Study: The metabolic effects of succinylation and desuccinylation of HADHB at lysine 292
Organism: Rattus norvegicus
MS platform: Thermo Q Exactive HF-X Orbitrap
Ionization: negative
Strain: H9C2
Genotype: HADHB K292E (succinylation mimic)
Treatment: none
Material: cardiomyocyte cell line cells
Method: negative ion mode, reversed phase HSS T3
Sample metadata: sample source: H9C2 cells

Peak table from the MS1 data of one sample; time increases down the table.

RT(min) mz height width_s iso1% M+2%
7.55 134.0348 1.6e6 7 - -
7.55 393.2138 1.6e6 9 34 -
7.55 159.0660 1.1e6 3 - -
7.55 505.1700 1.1e6 20 - -
7.55 93.0082 7.6e5 4 - -
7.55 409.2046 5.8e5 6 - -
7.55 373.2413 5.4e5 20 - -
7.55 237.0906 5.0e5 18 - -
7.55 326.2704 4.7e5 5 - -
7.56 443.2232 1.2e6 5 37 44
7.56 425.2587 9.9e5 12 - -
7.56 237.1306 9.1e5 4 - -
7.56 372.2562 7.6e5 6 - -
7.56 450.9894 5.3e5 26 - -
7.56 582.5103 5.1e5 5 - -
7.57 353.1995 3.7e6 6 - -
7.57 291.2311 2.1e6 4 25 -
7.57 558.4660 1.3e6 10 - -
7.57 325.2382 9.3e5 4 - -
7.57 683.2352 9.0e5 3 - -
7.57 363.1844 6.8e5 4 - -
7.57 400.9937 6.3e5 11 - -
7.57 136.8616 6.3e5 74 - -
7.57 456.9759 5.8e5 5 - -
7.59 363.2216 2.1e6 11 - -
7.59 87.0076 2.0e6 7 - -
7.59 384.2580 7.0e5 6 - -
7.59 372.2216 6.2e5 6 - -
7.59 486.9441 4.7e5 15 - -
7.59 479.0249 4.6e5 6 - -
7.59 523.0748 4.6e5 3 - -
7.60 397.2249 1.3e6 7 26 -
7.60 454.9790 1.0e6 7 - -
7.60 406.2743 8.7e5 4 - -
7.60 382.1719 4.8e5 5 - -
7.61 609.5099 1.6e6 5 39 -
7.61 427.2982 7.5e5 4 - -
7.61 392.2319 5.6e5 15 - -
7.62 774.5350 2.4e6 17 - -
7.62 285.2428 2.0e6 8 19 -
7.62 381.2486 5.3e5 7 - -
7.62 767.5465 4.9e5 8 74 -
7.64 295.2280 5.1e6 4 21 -
7.64 571.4929 3.9e6 4 40 11
7.64 559.4920 3.1e6 4 28 -
7.64 335.2260 1.9e6 14 - -
7.64 776.5547 1.3e6 7 32 -
7.64 557.4778 1.1e6 4 - -
7.64 790.5361 8.8e5 11 - -
7.64 716.5237 7.3e5 7 64 -
7.64 476.3046 6.9e5 10 - -
7.64 701.5288 6.6e5 4 - -
7.64 725.5251 5.8e5 8 - -
7.64 698.5065 5.4e5 7 - -
7.64 392.2651 4.9e5 10 - -
7.64 251.2370 4.8e5 3 - -
7.65 392.1921 1.4e6 13 - -
7.65 441.2526 5.4e5 5 - -
7.66 323.2581 5.7e6 4 22 -
7.66 311.2586 4.1e6 4 24 -
7.66 279.2687 2.9e6 4 19 -
7.66 379.1983 2.8e6 10 27 -
7.66 428.2812 2.8e6 4 26 -
7.66 313.2741 1.7e6 5 25 -
7.66 344.2432 1.6e6 8 20 -
7.66 408.1710 7.8e5 10 - -
7.66 355.2623 5.5e5 4 - -
7.66 583.4925 4.7e5 11 - -
7.67 356.2253 1.4e6 8 - -
7.67 391.2338 1.2e6 13 - -
7.67 354.3005 9.2e5 4 - -
7.67 452.9843 8.9e5 17 - -
7.67 417.0250 5.4e5 8 - -
7.67 378.2344 5.4e5 9 - -
7.69 399.2681 2.8e6 5 20 -
7.69 411.1496 1.7e6 4 - -
7.69 83.0237 1.6e6 5 - -
7.69 221.1022 1.4e6 5 - -
7.69 421.0189 8.0e5 13 - -
7.69 521.0836 8.0e5 5 54 80
7.70 299.2579 4.0e6 5 22 -
7.70 325.2735 3.7e6 4 25 -
7.70 183.0039 1.0e6 14 - -
7.70 419.0204 8.6e5 20 - -
7.70 223.1330 4.9e5 6 - -
7.71 415.3064 2.8e6 5 25 -
7.71 341.2697 1.7e6 11 - -
7.71 375.1841 1.3e6 5 36 21
7.71 443.0643 8.7e5 12 - -
7.71 271.2093 7.3e5 12 - -
7.71 441.0691 5.6e5 7 - -
7.71 411.3460 4.6e5 5 - -
7.72 145.0505 3.4e6 5 - -
7.72 310.2206 2.4e6 5 21 -
7.72 133.0507 1.5e6 10 - -
7.72 157.0509 1.0e6 4 - -
7.72 134.0348 9.3e5 5 - -
7.72 171.0661 8.2e5 10 - -
7.72 109.0396 7.9e5 4 - -
7.72 124.0506 6.8e5 8 - -
